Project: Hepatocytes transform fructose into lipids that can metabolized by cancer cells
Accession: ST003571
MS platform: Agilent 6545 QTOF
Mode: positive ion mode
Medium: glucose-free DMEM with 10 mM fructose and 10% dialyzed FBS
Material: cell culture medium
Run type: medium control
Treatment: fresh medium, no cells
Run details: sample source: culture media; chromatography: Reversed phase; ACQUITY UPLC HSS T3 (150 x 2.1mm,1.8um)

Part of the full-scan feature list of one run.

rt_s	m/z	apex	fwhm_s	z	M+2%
92	513.4	7.9e2	4	-	-
92	153.1	7.0e2	4	-	-
92	236.2	5.9e2	15	-	-
93	156.1	6.2e3	5	1	-
93	882.6	1.3e3	4	1	-
93	165.1	2.3e3	5	-	-
93	440.9	9.1e2	16	-	-
93	351.2	6.4e2	3	-	-
94	526.4	3.7e3	4	1	-
94	441.8	3.0e3	4	-	-
94	526.9	1.9e3	4	-	-
94	442.3	1.8e3	4	-	-
95	166.1	1.6e3	6	-	-
95	215.1	1.1e3	7	-	-
95	405.1	1.0e3	4	-	-
95	192.2	9.7e2	5	-	-
95	206.2	7.6e2	4	-	-
95	638.8	5.7e2	16	-	-
95	389.1	1.0e3	5	-	-
95	309.1	6.0e2	5	-	-
96	430.2	2.6e3	8	-	-
96	217.1	1.5e3	5	-	-
96	273.2	1.3e3	8	-	-
96	220.0	8.7e2	5	-	-
96	345.2	5.8e2	5	-	-
97	367.1	6.4e4	5	1	4
97	335.1	8.5e3	5	1	6
97	208.1	1.0e3	5	-	-
97	203.1	8.7e2	5	-	-
97	454.2	7.1e2	5	-	-
97	160.0	5.4e3	5	-	-
97	431.2	7.9e2	8	-	-
99	211.1	6.3e2	9	-	-
99	243.2	5.8e2	5	-	-
100	296.2	6.1e2	6	-	-
100	195.2	5.6e2	7	-	-
100	192.1	2.5e3	8	-	-
101	792.8	7.6e2	19	-	-
101	240.2	5.5e2	8	-	-
102	278.2	1.6e3	7	1	-
102	220.1	8.8e2	4	-	-
102	334.3	8.7e2	4	-	-
103	331.2	2.4e3	6	1	-
104	309.2	2.3e3	6	1	-
104	226.2	1.7e3	3	1	-
105	266.2	8.0e2	4	-	-
106	225.1	8.7e2	6	-	-
107	184.2	1.1e3	5	-	-
107	389.3	1.6e3	6	-	-
107	278.2	9.5e2	8	-	-
108	384.3	2.6e3	6	1	-
108	367.3	2.6e3	6	-	-
109	583.4	1.1e3	8	1	-
109	171.1	1.5e3	4	-	-
109	583.9	7.7e2	8	-	-
112	248.2	8.4e2	9	-	-
113	713.4	6.9e2	4	1	-
113	239.2	6.0e2	7	-	-
114	368.3	9.2e2	6	-	-
114	373.2	7.0e2	6	-	-
114	398.3	5.9e2	7	-	-
114	177.0	8.4e3	352	-	-
114	200.2	1.4e3	4	-	-
115	460.3	2.3e3	2	-	-
115	228.2	8.8e2	11	-	-
115	351.2	7.6e2	5	-	-
115	442.3	3.0e3	7	1	-
117	425.1	8.2e3	8	1	11
117	265.1	1.2e3	3	-	-
117	431.2	2.2e4	8	1	4
118	387.2	6.5e5	7	1	2
118	404.2	9.8e4	7	1	3
118	474.3	8.5e4	8	1	3
118	267.1	6.8e4	7	1	-
118	488.3	1.3e4	9	1	6
118	409.2	1.2e4	8	1	4
118	281.1	1.0e4	7	1	3
118	369.2	7.3e3	8	1	-
118	795.3	1.4e3	5	1	-
118	159.1	6.4e2	7	-	-
118	790.4	8.4e3	5	1	13
118	460.3	4.7e3	3	1	-
118	249.1	2.7e3	8	1	-
118	263.1	1.5e3	8	-	-
118	446.3	1.4e3	8	1	-
118	503.3	1.1e3	8	1	-
119	269.1	1.0e3	7	-	-
119	158.2	6.4e2	4	-	-
122	426.3	1.4e3	6	-	-
123	456.3	5.8e2	9	-	-
124	500.4	2.4e3	7	1	-
125	253.2	6.4e2	6	-	-
128	352.9	3.3e3	226	-	-
129	274.3	1.5e3	6	-	-
129	744.5	6.0e2	13	-	-
129	788.5	5.8e2	11	1	-
130	528.9	8.2e2	80	-	-
131	700.4	6.1e2	12	-	-
134	558.4	1.5e3	9	1	-
134	656.4	5.7e2	11	-	-
